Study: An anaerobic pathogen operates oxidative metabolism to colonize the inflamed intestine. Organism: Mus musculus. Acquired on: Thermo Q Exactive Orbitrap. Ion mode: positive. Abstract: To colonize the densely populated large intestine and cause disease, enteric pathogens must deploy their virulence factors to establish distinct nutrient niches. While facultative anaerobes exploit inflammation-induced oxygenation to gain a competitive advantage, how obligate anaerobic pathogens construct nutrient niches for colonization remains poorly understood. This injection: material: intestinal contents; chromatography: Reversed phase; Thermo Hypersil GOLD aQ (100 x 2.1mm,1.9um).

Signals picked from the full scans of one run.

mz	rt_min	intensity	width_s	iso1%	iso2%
118.0862	7.30	1.8e6	2	-	-
315.1663	7.31	8.7e5	3	14	-
118.0862	7.32	1.9e6	2	-	-
565.1555	7.32	1.1e6	6	-	-
83.0609	7.36	8.6e5	11	-	-
460.2767	7.37	1.1e6	3	52	-
303.1339	7.39	8.5e5	2	18	-
209.1173	7.39	3.0e6	9	12	-
118.0862	7.39	1.8e6	4	-	-
227.1278	7.39	1.3e6	3	15	-
382.1495	7.40	2.2e6	3	19	-
458.2649	7.40	2.1e6	4	28	-
171.1380	7.40	8.6e5	3	12	-
247.6458	7.42	8.7e5	4	-	-
316.1213	7.42	1.6e6	3	14	6
118.0861	7.44	1.5e6	1	-	-
247.6458	7.44	1.0e6	2	-	-
241.1070	7.44	1.5e6	3	12	-
258.1336	7.44	8.6e5	3	12	-
292.1711	7.44	7.8e5	3	30	-
338.1709	7.47	1.8e6	3	18	-
365.7160	7.47	1.1e6	2	38	-
730.4247	7.47	1.1e6	2	34	-
349.1506	7.47	2.0e6	3	20	-
495.2878	7.48	2.0e6	10	-	-
232.1544	7.48	1.2e6	3	10	-
118.0862	7.49	1.9e6	6	-	-
247.1442	7.49	4.0e6	9	30	-
244.1545	7.49	9.2e5	3	11	-
249.1098	7.50	1.7e6	3	-	-
330.2387	7.51	9.4e5	3	14	-
277.1660	7.51	8.0e5	3	30	-
417.2350	7.54	3.1e6	2	37	-
315.1662	7.55	1.2e6	3	15	-
550.8067	7.58	1.3e6	3	58	-
439.1839	7.60	7.9e6	4	23	3
462.2597	7.60	2.4e6	4	24	5
855.3786	7.60	9.4e5	3	53	14
455.1579	7.60	7.3e5	4	31	9
118.0862	7.60	2.1e6	5	-	-
415.1863	7.60	1.0e6	3	23	43
380.1339	7.60	9.1e5	3	18	-
183.0918	7.60	9.6e5	3	-	-
83.0609	7.61	1.0e6	13	-	-
410.2272	7.62	8.7e5	2	39	-
258.2065	7.62	3.2e6	3	15	-
118.0862	7.62	1.8e6	3	-	-
118.0862	7.65	1.8e6	3	-	-
366.1548	7.65	9.3e5	3	21	-
428.2744	7.66	8.7e5	3	46	-
279.1705	7.67	2.5e6	2	15	-
330.2388	7.67	1.0e6	3	17	-
565.1551	7.73	1.3e6	3	25	7
413.2543	7.73	7.3e5	2	45	-
222.1403	7.73	1.6e6	1	26	-
83.0609	7.74	1.0e6	6	-	-
118.0862	7.74	1.9e6	4	-	-
107.0491	7.74	8.0e5	2	13	-
883.5326	7.75	2.4e6	2	55	15
464.2520	7.75	1.9e6	3	24	5
110.5654	7.75	1.1e6	3	-	-
698.8060	7.75	7.4e5	4	73	-
476.3066	7.75	7.5e5	3	-	-
83.0609	7.77	1.0e6	10	8	-
118.0862	7.78	2.1e6	4	-	-
378.1184	7.78	9.5e5	3	21	-
258.2066	7.82	9.5e5	3	16	-
118.0862	7.84	1.7e6	1	-	-
272.1129	7.84	4.7e6	2	13	-
277.0684	7.84	1.0e6	3	15	-
356.2055	7.85	8.8e5	3	36	-
555.2519	7.88	2.9e6	2	23	8
577.2339	7.88	2.0e6	2	25	8
437.2651	7.88	1.2e6	3	43	-
118.0862	7.89	1.8e6	3	-	-
413.1742	7.91	1.3e6	3	21	4
349.1507	7.92	1.1e6	3	16	-
118.0862	7.93	1.8e6	4	-	-
321.2174	7.95	1.0e6	3	18	-
459.1796	8.02	3.8e6	3	22	4
481.1616	8.02	2.1e6	3	20	4
316.2231	8.02	8.8e5	3	19	-
645.3819	8.03	5.9e6	2	31	7
472.2808	8.03	4.2e6	3	29	4
297.1446	8.03	4.2e6	3	15	-
118.0862	8.03	1.7e6	2	-	-
319.1265	8.03	1.6e6	3	15	-
667.3638	8.03	1.3e6	3	31	8
323.1945	8.04	1.1e6	3	35	-
374.2285	8.04	7.6e5	3	18	-
332.2180	8.06	7.9e5	3	15	-
118.0862	8.07	1.7e6	1	-	-
118.0862	8.09	1.7e6	1	-	-
302.2075	8.11	1.0e6	4	15	-
279.1704	8.12	1.3e6	3	17	-
118.0862	8.15	1.8e6	4	-	-
442.2702	8.15	2.4e6	4	27	4
366.1813	8.15	1.0e6	3	25	-
541.3387	8.16	7.5e5	3	35	5
118.0862	8.24	1.7e6	2	-	-
279.1705	8.24	1.1e6	3	16	-
338.7234	8.24	8.9e5	3	40	-
277.1283	8.26	1.6e6	3	13	-
299.1103	8.27	2.0e6	3	12	-
87.0445	8.27	8.5e5	3	5	-
191.0916	8.27	7.5e5	3	9	-
118.0862	8.28	1.8e6	5	-	-
323.1602	8.32	1.2e6	3	16	-
118.0862	8.34	1.7e6	3	-	-
162.0551	8.35	9.5e5	3	10	-
697.8165	8.36	9.7e5	5	73	-
706.3298	8.36	9.0e5	5	80	-
332.2180	8.38	1.0e6	3	17	-
118.0862	8.40	1.8e6	2	-	-
83.0609	8.40	9.7e5	34	-	-
491.7370	8.42	8.0e5	3	57	-
271.0602	8.43	2.7e6	3	16	-
118.0862	8.43	1.8e6	2	-	-
323.1602	8.44	1.8e6	3	18	-
118.0862	8.47	1.8e6	2	-	-
431.2177	8.48	7.5e5	3	26	-
439.1863	8.48	1.0e6	3	30	5
373.2444	8.49	7.9e5	3	22	-
423.1890	8.51	4.5e6	4	26	3
695.4087	8.51	9.1e5	3	32	10
235.1078	8.52	3.2e6	3	14	-
446.2649	8.52	2.8e6	4	28	3
348.2079	8.52	2.1e6	3	40	-
302.2074	8.52	7.2e5	3	16	-
118.0862	8.52	2.0e6	5	-	-
463.7873	8.52	1.3e6	3	52	-
83.0609	8.52	9.8e5	4	-	-
118.0862	8.60	1.8e6	2	-	-
83.0609	8.61	9.6e5	7	2	-
403.2553	8.63	3.1e6	3	19	2
501.2850	8.63	8.2e5	3	51	-
520.2809	8.64	3.1e6	3	33	6
397.1793	8.65	1.2e6	4	22	-
118.0862	8.67	1.8e6	2	-	-
558.2959	8.70	8.7e5	3	27	7
361.2158	8.73	1.9e6	3	36	-
692.3394	8.74	1.5e6	3	106	-
453.2345	8.74	1.4e6	3	24	4
118.0862	8.77	1.8e6	6	-	-
232.0970	8.80	2.0e6	2	14	-
224.0377	8.80	1.7e6	3	11	4
335.1635	8.80	1.6e6	3	13	4
85.0846	8.80	8.3e5	16	-	-
232.0970	8.81	2.2e6	2	13	-
344.2545	8.81	9.4e5	3	18	-
118.0862	8.84	1.8e6	1	-	-
118.0862	8.89	1.8e6	2	-	-
83.0609	8.90	9.7e5	21	2	-
236.1494	8.90	8.0e5	3	11	-
118.0862	8.93	1.8e6	2	-	-
118.0862	9.03	1.8e6	7	-	-
118.0862	9.09	1.9e6	1	-	-
83.0609	9.09	9.9e5	13	-	-
510.6159	9.09	1.8e6	5	13	-
118.0862	9.11	1.9e6	2	-	-
510.9502	9.11	1.5e6	5	53	-
385.2196	9.13	7.6e5	3	23	-
239.1391	9.14	2.8e6	3	12	1
232.0970	9.14	2.9e6	2	13	1
639.3237	9.15	1.2e6	17	-	-
118.0862	9.15	2.0e6	4	-	-
163.1329	9.18	9.4e5	1	-	-
163.1330	9.21	1.4e6	2	-	-
163.1329	9.25	1.7e6	3	-	-
83.0609	9.28	1.0e6	5	-	-
163.1329	9.29	1.9e6	2	-	-
118.0862	9.30	2.0e6	7	-	-
163.1329	9.31	1.8e6	1	-	-
350.2074	9.33	1.1e6	3	20	-
163.1329	9.34	2.0e6	3	-	-
245.1748	9.35	9.0e5	3	15	-
118.0862	9.36	1.9e6	3	-	-
538.7983	9.43	1.4e6	4	54	-
83.0609	9.43	9.6e5	7	-	-
118.0862	9.43	2.0e6	4	-	-
530.2785	9.45	1.4e6	3	32	5
83.0609	9.45	9.1e5	1	-	-
385.2122	9.46	4.4e6	3	24	4
163.1330	9.48	2.7e6	4	9	-
83.0609	9.50	9.9e5	4	-	-
366.1548	9.53	2.2e6	3	20	2
477.2709	9.55	2.2e6	10	-	-
241.1435	9.59	7.9e5	4	14	-
83.0609	9.60	9.7e5	6	-	-
271.0601	9.66	8.8e6	3	16	1
118.0862	9.66	2.0e6	8	-	-
83.0609	9.66	9.7e5	3	-	-
163.1329	9.67	1.1e6	1	-	-
569.1866	9.68	8.4e5	3	29	8
243.0878	9.70	2.2e6	3	13	-
83.0609	9.70	1.0e6	4	-	-
465.2346	9.70	1.6e6	3	22	4
487.2164	9.70	8.2e5	3	24	5
85.0846	9.71	7.3e5	6	-	-
234.1490	9.72	1.5e6	4	15	-
